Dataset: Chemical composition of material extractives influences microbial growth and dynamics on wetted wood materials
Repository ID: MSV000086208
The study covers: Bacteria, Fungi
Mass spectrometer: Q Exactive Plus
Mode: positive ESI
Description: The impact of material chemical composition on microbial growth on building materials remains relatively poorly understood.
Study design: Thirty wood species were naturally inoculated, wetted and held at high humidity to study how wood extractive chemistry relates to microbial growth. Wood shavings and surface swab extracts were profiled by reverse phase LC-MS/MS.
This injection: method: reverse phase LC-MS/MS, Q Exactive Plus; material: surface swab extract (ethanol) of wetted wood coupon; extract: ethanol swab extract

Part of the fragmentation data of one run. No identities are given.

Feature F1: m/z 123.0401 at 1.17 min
56.9649 (101), 61.0073 (180), 68.9820 (793), 69.9827 (104), 70.0125 (199), 79.0175 (52), 82.0135 (999), 83.0141 (128), 86.9925 (390), 100.0242 (102)

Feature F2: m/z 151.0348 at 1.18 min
66.0189 (64), 68.9821 (350), 82.0136 (523), 83.0141 (41), 86.9925 (124), 100.0241 (51), 110.0085 (999), 111.0093 (99), 114.9874 (170), 128.0190 (180)

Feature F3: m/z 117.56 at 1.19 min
58.0653 (71), 82.0136 (999), 100.0241 (155), 100.0755 (72)

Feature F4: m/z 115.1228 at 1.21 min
58.0653 (309), 62.0238 (14), 70.0651 (18), 71.0291 (21), 81.0697 (13), 82.0136 (33), 98.0963 (160), 113.1072 (46), 115.1229 (999)

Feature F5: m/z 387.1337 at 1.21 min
205.0689 (999), 223.0660 (138), 265.0764 (98), 279.0922 (109), 387.1342 (350)

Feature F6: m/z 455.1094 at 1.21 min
287.0453 (180), 301.0603 (94), 409.1033 (999), 410.1058 (200)

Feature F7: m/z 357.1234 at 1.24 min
70.0652 (47), 139.0237 (41), 157.0342 (41), 175.0576 (217), 193.0556 (67), 205.0688 (999), 213.0442 (73), 223.0659 (219), 235.0660 (144), 249.0816 (149), 265.0762 (71), 279.0919 (82), 357.1230 (964)

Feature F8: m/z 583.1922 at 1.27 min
223.0659 (92), 265.0763 (999), 266.0784 (74), 279.0556 (107), 281.0713 (389), 293.0710 (210), 317.0709 (140), 383.1025 (663), 384.1080 (69)

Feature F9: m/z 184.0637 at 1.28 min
69.0335 (182), 83.0492 (48), 86.0964 (49), 104.1069 (999), 105.1100 (42), 184.0637 (977)

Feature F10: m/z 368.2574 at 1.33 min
104.1068 (999), 105.1101 (100), 148.0598 (57), 184.0633 (266), 185.2009 (779), 186.2044 (53)

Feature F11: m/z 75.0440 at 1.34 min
56.0495 (145), 57.0337 (999), 58.0289 (58), 75.0438 (141)

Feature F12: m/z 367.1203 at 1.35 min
69.0335 (54), 104.1068 (999), 184.0632 (236), 185.2010 (109)
